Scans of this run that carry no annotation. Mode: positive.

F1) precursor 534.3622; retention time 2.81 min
[432.2797,767]
[433.2614,1730]
[488.3444,1564]
[489.3356,10000]

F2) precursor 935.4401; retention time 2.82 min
[319.0637,518]
[375.1133,3428]
[393.0613,398]
[431.2435,4231]
[449.2306,798]
[487.2375,10000]
[487.9807,439]
[879.2181,452]

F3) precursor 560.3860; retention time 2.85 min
[272.9156,1111]
[354.1218,1299]
[417.2439,1213]
[431.3617,2120]
[435.4160,1823]
[453.4195,894]
[455.2590,1141]
[462.1703,1732]
[487.3094,10000]
[494.5947,2291]
[497.3400,911]
[505.1988,1344]
[525.2639,2524]
[542.4856,5977]
[543.4094,9253]
[552.3891,863]
[556.1526,1749]
[560.3801,1676]

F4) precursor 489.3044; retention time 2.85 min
[319.1093,449]
[320.1119,1265]
[321.1159,1530]
[375.1656,1370]
[376.1751,6064]
[377.1775,10000]
[431.2238,445]
[432.2410,475]
[433.2411,1805]

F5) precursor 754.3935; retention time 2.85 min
[102.9757,558]
[112.8648,517]
[119.0651,562]
[136.0617,10000]
[268.1039,6851]
[319.0741,689]
[337.0045,752]
[375.1552,1938]
[376.1597,955]
[385.8937,651]
[393.8830,512]
[431.2151,775]
[457.4961,601]
[503.1281,576]
[569.6452,728]
[706.3877,600]

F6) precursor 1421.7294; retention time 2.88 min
[455.3091,3070]
[534.4078,2244]
[574.0170,4051]
[676.8828,7602]
[880.0824,2193]
[934.7311,5436]
[1025.9115,4348]
[1111.4595,2457]
[1229.9973,10000]
[1336.0516,9361]
[1349.1094,3446]
[1353.1514,8989]
[1361.5309,9931]
[1366.5350,2323]
[1382.7401,4262]
[1393.8846,6462]
[1399.2156,2614]
[1413.1427,2611]

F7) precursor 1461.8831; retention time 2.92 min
[504.6873,1163]
[647.1346,673]
[954.8447,1721]
[970.8003,1246]
[1002.3730,842]
[1042.8744,696]
[1069.5348,756]
[1295.9019,1039]
[1388.6794,1682]
[1396.9966,944]
[1406.6432,1128]
[1427.2009,3367]
[1430.6422,2054]
[1439.8031,10000]
[1443.1172,1211]
[1444.0983,1007]
[1453.5465,1455]
[1454.9126,2639]

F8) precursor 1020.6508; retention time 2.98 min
[141.0125,3806]
[171.9332,3842]
[187.0659,3788]
[219.8022,3243]
[266.2711,3306]
[272.8569,4470]
[330.7855,3530]
[375.1613,3911]
[376.1592,4188]
[390.0832,3525]
[430.2049,3494]
[533.0804,9755]
[534.0789,10000]
[740.5496,3701]
[866.8548,3660]
[966.5538,3849]

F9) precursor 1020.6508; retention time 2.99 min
[533.1593,5145]
[534.1902,10000]
[535.2552,2899]
[537.2534,1180]
[719.4819,1533]
[814.3635,1206]
[835.6505,1572]
[909.6321,1929]
[964.3206,3107]
[965.6945,1647]
[968.9111,1378]
[976.6370,1554]
[983.9822,2731]
[985.7223,1738]
[991.4001,2097]
[1002.4154,9166]
[1003.4064,2396]
[1005.1190,1394]

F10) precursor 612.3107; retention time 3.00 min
[349.3725,611]
[356.1266,512]
[375.2201,518]
[431.1314,1586]
[450.2409,350]
[487.3343,10000]
[488.1086,712]
[532.5443,287]
[552.0657,351]
[554.2925,2710]
[555.5978,546]
[556.3173,955]
[557.2190,278]
[563.4083,290]
[567.4785,375]
[570.2895,418]
[594.3402,710]
[598.1312,771]

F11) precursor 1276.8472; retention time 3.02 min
[665.8607,4353]
[1003.8820,2886]
[1039.9519,3996]
[1063.4535,2201]
[1174.1188,3347]
[1213.5302,2088]
[1220.7926,4650]
[1225.2794,3522]
[1232.8846,2411]
[1242.0917,3965]
[1248.2133,3047]
[1255.8132,3978]
[1257.5034,3229]
[1258.6694,10000]
[1259.7821,4388]
[1263.9489,3083]
[1266.6174,1608]
[1271.9167,1817]

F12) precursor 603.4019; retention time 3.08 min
[265.2630,3198]
[309.9272,1132]
[341.2229,1984]
[393.2040,2559]
[482.4396,1121]
[487.3794,4182]
[493.2216,2395]
[501.1012,1115]
[503.1553,2744]
[541.6014,2207]
[546.4240,3176]
[547.4532,2522]
[559.1858,4832]
[561.8520,1443]
[569.3559,1116]
[586.3142,5991]
[587.3593,10000]
[598.5361,2151]

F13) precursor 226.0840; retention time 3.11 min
[110.1304,918]
[112.1077,797]
[114.0566,717]
[147.0555,688]
[148.0019,917]
[152.1682,2939]
[156.1824,1730]
[165.1527,668]
[167.0897,1901]
[168.0698,1648]
[173.1332,651]
[194.1856,1854]
[198.8547,2026]
[208.0971,10000]
[209.0598,4949]

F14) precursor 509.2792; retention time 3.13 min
[444.4962,182]
[449.1406,2365]
[451.2858,153]
[453.2595,1002]
[454.1062,238]
[463.2229,144]
[464.2437,243]
[465.3286,212]
[467.2896,168]
[473.3855,297]
[474.2628,241]
[477.1934,173]
[479.1172,304]
[491.2201,1864]
[492.2164,1014]
[497.4744,273]
[500.9029,1482]
[509.2866,10000]

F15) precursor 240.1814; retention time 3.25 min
[102.9737,486]
[104.9925,1365]
[134.0189,3169]
[135.9463,261]
[160.0344,10000]
[176.0654,342]
[181.1696,878]
[208.0941,282]

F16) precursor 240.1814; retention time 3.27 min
[77.0019,3181]
[104.9865,727]
[133.0587,1143]
[134.0667,5322]
[144.9879,1049]
[157.9789,2747]
[158.9575,10000]
[160.0277,4233]
[174.0887,872]
[176.0784,504]
[177.0819,804]
[181.0478,1215]
[196.0326,1992]
[204.1446,756]
[208.1600,4351]
[222.2007,8315]
[224.9633,515]
[226.9378,6362]

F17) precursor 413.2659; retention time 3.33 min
[129.0348,2915]
[255.1424,7752]
[269.1913,9770]
[273.1733,2333]
[287.1812,2208]
[292.9656,743]
[301.1922,10000]
[313.1413,757]
[330.9094,1784]
[346.7807,717]
[353.1687,778]
[369.0058,1588]
[380.8892,2932]
[384.1799,818]
[390.8075,1655]
[395.2237,1678]
[396.0396,1350]
[399.0314,664]

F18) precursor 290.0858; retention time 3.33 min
[128.9535,10000]
[144.9273,1831]
[290.0854,3711]

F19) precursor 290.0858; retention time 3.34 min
[129.0139,8550]
[143.0219,800]
[160.0352,726]
[174.1891,910]
[183.0947,1168]
[205.0818,1816]
[208.0728,1783]
[216.2421,1129]
[223.2221,833]
[227.1445,3076]
[228.1872,1137]
[237.1557,747]
[241.1782,2404]
[252.9648,1520]
[255.2072,3486]
[257.8507,1221]
[273.1604,10000]
[275.9725,1537]

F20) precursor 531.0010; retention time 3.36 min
[377.0930,1195]
[446.0014,4137]
[446.9613,1813]
[448.8766,2100]
[450.0662,1097]
[457.2327,1484]
[469.1742,1407]
[487.0061,10000]
[499.2463,3428]
[499.9954,3171]
[500.6632,986]
[502.0713,1711]
[504.9471,1054]
[508.8988,1517]
[509.5617,985]
[512.9761,2875]
[514.0102,1070]
[521.8056,3179]

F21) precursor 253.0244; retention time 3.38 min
[147.1071,576]
[151.1638,740]
[155.1007,386]
[169.1646,961]
[170.9969,2803]
[175.0683,1072]
[177.0704,1365]
[181.0781,544]
[187.1010,363]
[193.0123,1660]
[195.0353,530]
[197.0405,942]
[207.0439,1326]
[209.0994,1527]
[211.2332,445]
[217.1101,1223]
[235.1427,10000]
[236.0101,549]

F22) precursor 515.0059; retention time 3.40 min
[191.0647,1166]
[398.0578,1291]
[400.1210,1720]
[421.1315,954]
[430.0056,3565]
[432.9550,2134]
[453.0832,1177]
[454.8918,1360]
[470.1478,1879]
[471.0653,7124]
[471.7775,1186]
[480.3975,1103]
[482.7349,1052]
[483.5082,5945]
[484.8940,1963]
[493.3456,10000]
[496.9020,9484]
[498.2009,5606]

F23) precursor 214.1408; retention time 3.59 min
[97.0239,534]
[102.0728,293]
[114.0982,439]
[140.0227,532]
[141.0768,290]
[142.1252,377]
[144.0131,826]
[145.9236,457]
[155.2043,2084]
[156.0859,1160]
[158.0350,10000]
[161.1553,247]
[168.1010,685]
[169.0896,1061]
[177.9508,792]
[183.0114,363]
[196.1882,6714]
[197.2222,1943]

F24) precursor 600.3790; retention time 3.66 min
[114.0915,10000]
[210.0499,370]
[319.1086,226]
[375.1717,4392]
[431.2341,2456]
[487.2962,507]

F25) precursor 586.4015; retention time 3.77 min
[421.0023,4264]
[422.0282,3577]
[440.1402,3364]
[466.2266,3853]
[467.2123,3030]
[487.4598,3936]
[489.7144,3879]
[496.5501,3813]
[497.4789,8275]
[501.4897,5296]
[502.2196,5569]
[525.2413,3163]
[528.3094,4934]
[537.7021,3007]
[542.0728,3436]
[567.6030,5173]
[568.5137,8695]
[569.3777,10000]

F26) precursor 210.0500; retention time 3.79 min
[134.0517,626]
[136.1512,970]
[140.0068,1154]
[147.0968,595]
[150.0241,206]
[151.0371,943]
[152.9762,538]
[154.1021,1718]
[164.1799,787]
[168.1357,405]
[178.1443,5015]
[182.1151,4719]
[192.1036,10000]
[193.1643,6641]

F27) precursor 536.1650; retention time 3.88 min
[128.9539,492]
[147.0658,528]
[149.0448,6230]
[167.0553,1127]
[210.0496,923]
[221.0841,1470]
[223.0630,1042]
[225.0420,507]
[239.0949,308]
[249.0637,388]
[281.0509,8892]
[299.0615,10000]
[326.9645,600]
[341.0168,1245]
[344.9761,2389]
[355.0696,374]
[359.0279,1589]
[415.0364,4983]

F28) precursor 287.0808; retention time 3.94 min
[155.0692,396]
[177.0557,6191]
[183.0817,256]
[184.1589,351]
[195.9415,1185]
[213.1390,513]
[226.9945,5239]
[229.2419,231]
[241.2299,321]
[243.1625,925]
[255.0639,10000]
[257.1129,4143]
[269.2410,2179]
[270.2216,332]

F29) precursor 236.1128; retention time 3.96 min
[112.9670,204]
[138.1277,10000]
[159.0650,6344]
[212.8960,216]

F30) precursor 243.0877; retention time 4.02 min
[110.0759,1870]
[127.0519,1214]
[154.0885,6272]
[155.0186,3109]
[167.1560,1002]
[168.1512,2843]
[169.1322,2072]
[173.0326,1453]
[181.1962,1379]
[183.1437,1305]
[197.1446,1912]
[198.1477,7599]
[199.0734,7911]
[211.1004,2105]
[213.1154,1731]
[223.9688,2606]
[225.0907,10000]
[226.1737,4438]

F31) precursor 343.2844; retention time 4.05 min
[123.0420,5298]
[128.9533,3072]
[152.8413,2889]
[156.9043,2495]
[181.0856,3208]
[183.0633,3148]
[184.8885,3211]
[240.2317,5139]
[240.9843,10000]
[255.1184,7102]
[282.8027,2416]
[303.7164,2598]
[305.7253,2750]

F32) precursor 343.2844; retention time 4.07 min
[100.9244,511]
[118.9995,2319]
[123.0371,697]
[181.0166,521]
[197.0195,737]
[227.1623,661]
[231.0952,10000]
[240.2843,3127]
[240.9671,796]
[243.0437,4517]
[255.1786,2241]
[273.0425,412]
[283.0075,2120]
[285.1399,2306]
[301.3695,629]
[311.0626,1039]
[325.1767,5278]
[326.1617,884]

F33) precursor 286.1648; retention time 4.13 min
[154.0245,1984]
[168.0387,597]
[198.1464,987]
[200.0833,276]
[226.1438,392]
[242.0842,10000]
[268.1768,1234]
[269.1510,1055]

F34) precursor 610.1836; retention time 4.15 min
[149.0446,1702]
[167.0554,200]
[221.0840,2930]
[239.0948,1091]
[266.9983,417]
[281.0504,1564]
[285.0092,2830]
[299.0615,1512]
[344.9759,551]
[355.0697,10000]
[400.9838,1294]
[415.0354,840]
[418.9949,629]

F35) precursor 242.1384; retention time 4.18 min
[126.1041,1134]
[154.0315,3345]
[181.0617,257]
[182.0817,389]
[198.0617,10000]
[224.1674,1418]
[225.1188,1317]

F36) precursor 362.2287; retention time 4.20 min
[172.0972,10000]
[241.1577,573]
[249.0751,4648]
[250.0549,713]
[267.8910,554]
[280.1635,616]
[281.0595,1460]
[302.0853,578]
[304.0010,786]
[317.8107,757]
[320.2194,550]
[321.1769,558]
[326.3323,909]
[327.1486,1304]
[333.2868,517]
[344.0775,4165]
[345.0497,4431]
[353.4195,507]

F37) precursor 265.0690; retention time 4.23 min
[139.0493,425]
[149.0506,887]
[155.0034,378]
[167.0393,510]
[172.9901,453]
[175.1990,327]
[191.1678,563]
[205.1345,447]
[206.1474,4827]
[207.1104,576]
[209.1198,461]
[219.1399,448]
[221.0242,422]
[229.1497,1429]
[233.1685,712]
[237.0723,528]
[247.1150,10000]
[248.1602,1022]

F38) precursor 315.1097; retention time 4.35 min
[115.0437,960]
[117.1350,6704]
[170.0675,1238]
[187.0887,6201]
[193.1603,1681]
[213.1334,1875]
[227.2017,1448]
[241.2079,2130]
[255.0678,2384]
[257.2954,1196]
[269.1075,7554]
[271.0446,1373]
[272.8928,1560]
[273.8881,1167]
[279.2860,1190]
[283.2762,1135]
[297.1292,10000]
[298.1938,3433]

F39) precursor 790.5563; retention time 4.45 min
[390.2233,458]
[464.3461,721]
[490.3504,387]
[531.1097,359]
[605.6789,10000]
[642.2441,436]
[650.7750,403]
[684.4490,528]
[701.0896,733]
[703.6162,464]
[710.2694,498]
[746.2639,361]
[755.2843,385]
[763.7357,459]
[768.5081,858]
[772.2708,1635]
[773.4843,1610]
[781.1727,906]

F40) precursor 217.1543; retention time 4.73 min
[87.0730,818]
[103.1096,1021]
[111.0305,525]
[116.9628,434]
[129.0342,479]
[133.0126,400]
[145.1671,450]
[147.1831,840]
[155.1214,3713]
[158.0268,922]
[167.9760,777]
[171.1633,920]
[173.1226,5498]
[175.8556,10000]
[185.1273,5112]
[188.8672,883]
[199.1093,8350]
[200.0898,1930]

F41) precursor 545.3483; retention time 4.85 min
[363.1738,1201]
[370.2032,1736]
[383.2051,1212]
[405.9293,1754]
[428.5189,1750]
[459.4013,1241]
[468.3364,2421]
[469.1700,1871]
[485.5142,2820]
[486.8458,4841]
[487.8885,1415]
[500.5737,4756]
[501.8832,5654]
[502.7032,1345]
[504.9260,1857]
[527.0782,9595]
[528.0647,10000]
[537.2380,1197]

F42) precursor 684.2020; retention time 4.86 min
[121.1535,510]
[149.0447,4590]
[167.0557,805]
[221.0843,5596]
[223.0625,592]
[225.0425,3726]
[239.0949,1914]
[256.0368,515]
[266.9969,606]
[281.0513,1880]
[285.0086,2250]
[299.0607,1851]
[341.0175,7739]
[355.0695,7100]
[359.0278,10000]
[400.9838,1322]
[418.9984,895]
[429.0879,4070]

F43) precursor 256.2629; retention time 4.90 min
[131.0197,858]
[135.1262,233]
[159.0383,10000]
[174.0442,504]
[196.2522,341]
[211.2177,247]
[214.1956,389]
[215.9145,776]
[221.1402,270]
[238.1413,3423]
[239.1113,5396]

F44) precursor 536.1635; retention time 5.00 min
[147.0654,436]
[149.0447,6108]
[167.0554,1186]
[221.0842,1107]
[223.0634,1175]
[225.0430,293]
[239.0938,495]
[281.0508,8462]
[299.0614,10000]
[326.9659,572]
[341.0175,1071]
[344.9760,2510]
[355.0670,249]
[359.0284,1613]
[415.0365,4910]

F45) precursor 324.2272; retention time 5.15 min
[142.0973,475]
[186.0691,743]
[210.1487,1619]
[212.1103,6538]
[254.1126,10000]
[256.1229,2145]
[280.2748,595]
[306.2100,739]
[307.1952,539]
[324.2244,352]

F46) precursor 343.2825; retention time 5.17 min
[101.0603,1129]
[119.0347,5127]
[192.9541,1337]
[231.1499,10000]
[240.2913,3796]
[243.0824,5430]
[269.1765,1129]
[270.0446,880]
[283.1104,1875]
[285.1626,1161]
[299.3142,1096]
[300.3636,858]
[301.2740,782]
[302.8823,1018]
[313.0127,990]
[315.1632,803]
[325.1122,8320]
[326.1150,2151]

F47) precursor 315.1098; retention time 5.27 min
[109.0917,2308]
[113.0982,2305]
[117.0369,10000]
[121.0923,4070]
[163.0711,2368]
[187.1989,5747]
[193.1202,3198]
[200.9774,2812]
[202.9987,5376]
[212.2354,3203]
[214.1758,2739]
[241.1353,3767]
[269.2290,6841]
[273.0237,3640]
[273.8331,2551]
[279.0818,4590]
[283.1279,6768]
[297.1421,9932]

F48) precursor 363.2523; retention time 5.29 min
[149.0692,1652]
[247.0862,10000]
[247.7381,337]
[265.1676,1920]
[302.9568,459]
[305.1877,206]
[307.2308,242]
[319.1227,203]
[345.1718,2338]
[346.2008,1033]

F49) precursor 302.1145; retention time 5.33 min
[189.1653,670]
[198.8510,645]
[208.1278,583]
[226.1068,1556]
[227.1180,1049]
[231.1279,800]
[241.1495,1232]
[242.0333,2310]
[243.9571,943]
[253.1878,701]
[256.9004,939]
[257.9136,1290]
[260.8535,884]
[266.1480,2074]
[270.2244,3025]
[271.9716,816]
[284.1695,4277]
[285.2046,10000]

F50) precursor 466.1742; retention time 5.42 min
[113.0597,3354]
[128.9524,759]
[131.0697,650]
[144.1001,450]
[214.7655,567]
[277.1670,537]
[300.0881,551]
[337.0240,1959]
[393.0850,10000]
[396.9000,602]
[449.1524,741]

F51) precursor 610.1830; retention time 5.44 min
[149.0447,1703]
[167.0552,294]
[221.0841,3074]
[225.0431,240]
[239.0946,1167]
[266.9990,394]
[281.0506,1570]
[285.0091,2893]
[299.0612,2009]
[344.9774,441]
[355.0697,10000]
[400.9844,1171]
[415.0379,978]
[418.9926,704]

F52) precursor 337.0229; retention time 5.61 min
[141.1254,3389]
[159.0301,1625]
[163.1381,1036]
[179.1945,984]
[181.0956,918]
[187.0954,964]
[195.1413,1057]
[197.1247,1116]
[231.2075,969]
[239.0965,2177]
[252.0262,1572]
[263.0028,888]
[279.1697,2511]
[293.0735,1476]
[305.1456,1041]
[318.3226,3113]
[319.2143,10000]
[320.2735,1902]

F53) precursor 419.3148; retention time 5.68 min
[127.0722,4268]
[149.0111,1081]
[275.0754,10000]
[289.2604,236]
[293.1374,3555]
[297.1765,258]
[302.9882,301]
[334.2245,448]
[358.3007,249]
[359.1094,491]
[360.9856,280]
[373.0224,419]
[374.9881,279]
[377.4532,271]
[383.3131,512]
[384.3349,625]
[401.1298,1873]
[402.1195,903]

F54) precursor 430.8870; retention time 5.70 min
[208.8542,1019]
[210.9468,468]
[318.8563,5381]
[320.8463,10000]
[412.9209,533]

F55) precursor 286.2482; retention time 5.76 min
[158.1910,427]
[200.9163,468]
[222.1417,507]
[223.1043,1015]
[226.2160,706]
[227.1633,479]
[230.1013,681]
[240.1571,795]
[241.1528,725]
[243.9586,800]
[250.2421,1138]
[251.2531,829]
[254.1889,698]
[258.2793,563]
[268.1439,10000]
[269.2069,8569]
[270.1077,933]
[271.2616,501]

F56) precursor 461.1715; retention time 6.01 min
[113.0051,10000]
[245.1370,1786]
[246.2293,562]
[273.0867,6421]
[291.1220,7388]
[300.2971,1110]
[331.1995,4377]
[341.1595,515]
[385.0651,509]
[389.1555,5630]
[400.9392,1763]
[401.7761,529]
[402.9245,885]
[416.8521,705]
[442.6997,1265]
[443.3226,2295]
[444.2550,2338]
[452.2632,1205]

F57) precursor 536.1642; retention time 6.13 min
[147.0658,431]
[149.0448,6426]
[167.0555,1208]
[221.0842,1324]
[223.0638,1331]
[225.0428,301]
[239.0961,513]
[281.0510,9263]
[299.0615,10000]
[326.9654,603]
[341.0177,966]
[344.9762,2131]
[355.0690,364]
[359.0285,1300]
[415.0366,5459]
[503.1134,217]

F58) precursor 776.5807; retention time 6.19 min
[267.1097,513]
[345.3238,715]
[427.4539,732]
[591.5160,10000]
[602.2965,509]
[677.4865,526]
[678.7670,2128]
[688.2919,760]
[702.3608,1772]
[703.2621,773]
[716.8324,619]
[718.5873,2549]
[740.1238,529]
[741.0187,792]
[749.6624,548]
[756.9668,850]
[758.7042,4490]
[759.4902,2347]

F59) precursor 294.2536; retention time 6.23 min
[154.0726,2274]
[195.0605,679]
[224.0994,10000]
[276.2951,599]
[277.2129,496]

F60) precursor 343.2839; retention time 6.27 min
[119.0235,2286]
[155.1058,968]
[163.0990,1641]
[199.0907,967]
[213.0587,872]
[223.0287,1237]
[231.1230,3846]
[240.2716,2355]
[243.0555,10000]
[255.1226,1087]
[281.2200,850]
[283.2167,1310]
[287.1202,1059]
[298.9578,1446]
[307.1579,1059]
[311.1128,1048]
[325.0811,7090]
[326.0876,2314]

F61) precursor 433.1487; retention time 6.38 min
[98.9842,6187]
[208.9528,1350]
[210.9499,1857]
[212.9461,175]
[320.9189,270]
[322.9156,209]
[385.0901,139]
[400.1154,148]
[403.1020,1443]
[418.1255,1743]
[433.1488,10000]

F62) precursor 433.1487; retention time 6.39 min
[208.9317,668]
[210.8803,907]
[318.9075,1165]
[320.9337,10000]
[322.8925,8306]
[377.0101,308]
[416.2466,253]

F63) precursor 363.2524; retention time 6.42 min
[99.0821,2622]
[148.9901,1968]
[247.0496,10000]
[265.1043,1595]
[280.9501,333]
[303.1100,609]
[318.9997,336]
[327.3224,269]
[345.2748,1783]
[346.2020,574]

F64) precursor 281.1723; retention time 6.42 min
[95.0857,95]
[104.9926,269]
[105.0336,776]
[169.0472,97]
[182.1177,109]
[263.1089,119]
[263.2004,119]
[263.2331,55]
[281.1722,10000]

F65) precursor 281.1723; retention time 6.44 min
[105.0843,1183]
[123.1283,351]
[161.0531,317]
[165.1356,446]
[167.2104,312]
[169.0712,613]
[182.1201,969]
[199.0863,227]
[207.1343,384]
[221.1198,1208]
[223.1424,1255]
[235.2625,880]
[239.0697,723]
[245.1887,2081]
[249.1816,563]
[253.1436,502]
[263.2265,10000]
[264.2058,368]

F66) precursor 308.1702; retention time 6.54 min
[101.0175,314]
[204.1750,301]
[220.2167,323]
[226.1052,432]
[233.0230,909]
[238.1119,6372]
[239.1000,475]
[247.0279,10000]
[248.2171,1255]
[250.0862,247]
[252.0777,493]
[262.1913,248]
[263.1614,395]
[264.2310,516]
[266.9898,690]
[280.1384,316]
[290.1763,2505]
[291.1870,1508]

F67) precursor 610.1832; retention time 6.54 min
[149.0447,1567]
[221.0842,2849]
[239.0947,1069]
[266.9992,418]
[281.0508,1644]
[285.0094,2529]
[299.0614,1814]
[344.9763,391]
[355.0699,10000]
[400.9846,1042]
[415.0367,968]
[418.9955,574]

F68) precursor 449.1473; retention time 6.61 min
[389.0280,394]
[391.0874,242]
[393.0158,10000]
[404.9730,284]
[431.1811,1156]
[432.2266,513]
[433.1627,212]

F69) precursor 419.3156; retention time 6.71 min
[85.0922,884]
[127.0771,5352]
[148.9558,1747]
[275.0426,10000]
[293.1272,4060]
[301.1508,229]
[303.1638,339]
[359.1301,1041]
[375.0379,387]
[376.0744,349]
[383.2616,470]
[384.6871,260]
[401.1948,2365]
[402.1814,6094]
[402.8471,206]

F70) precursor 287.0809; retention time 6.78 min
[145.1700,310]
[147.1396,239]
[171.0724,306]
[176.9939,10000]
[195.9009,285]
[217.0859,336]
[224.8975,364]
[226.1021,217]
[227.2065,660]
[231.1462,420]
[241.0702,540]
[243.1921,795]
[245.2434,612]
[251.2169,417]
[255.0812,310]
[259.2275,718]
[269.0974,4307]
[270.2225,440]

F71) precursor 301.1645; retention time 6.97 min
[191.0461,886]
[240.2321,10000]
[244.9975,4419]
[257.0635,1276]
[283.0783,4538]
[283.1655,1480]
[284.0859,6267]

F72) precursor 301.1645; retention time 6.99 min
[131.1227,564]
[173.1808,823]
[184.9862,637]
[191.1407,1199]
[215.1665,516]
[236.9432,392]
[239.2831,485]
[240.2967,3215]
[241.2628,670]
[245.0480,864]
[255.1668,2820]
[256.9676,819]
[259.2324,939]
[265.1688,573]
[271.2991,861]
[273.1560,1356]
[283.1380,10000]
[284.1582,776]

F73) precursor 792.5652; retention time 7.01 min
[307.2217,994]
[354.2814,2163]
[363.1886,1971]
[381.3119,1292]
[386.1155,1113]
[414.4134,1327]
[559.2908,1387]
[563.5203,1020]
[586.2166,1128]
[606.7117,1396]
[607.6249,10000]
[694.5031,4785]
[705.4840,3513]
[707.8774,1317]
[757.6417,1261]
[761.6805,2222]
[774.4585,6333]
[775.7250,4211]

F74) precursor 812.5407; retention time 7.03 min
[207.9366,9639]
[454.1450,1372]
[494.2141,780]
[513.3668,854]
[528.2292,544]
[548.4170,657]
[553.9518,748]
[605.6185,8784]
[606.3517,1257]
[627.6276,9370]
[645.6597,1776]
[714.6714,7622]
[725.6071,10000]
[735.7174,508]
[752.1339,919]
[780.2791,1004]
[794.3268,841]
[802.5679,684]

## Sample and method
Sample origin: Homo sapiens
Mass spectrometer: LTQ Orbitrap Velos
This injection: time: 24 h; strain: Calu-3; method: lipidomics LC-MS/MS, positive mode, C18 column, LTQ Orbitrap Velos; extract: MPLEx chloroform/methanol, organic phase (lipids); material: cultured lung cells, lipid extract; treatment: mock infection
Project: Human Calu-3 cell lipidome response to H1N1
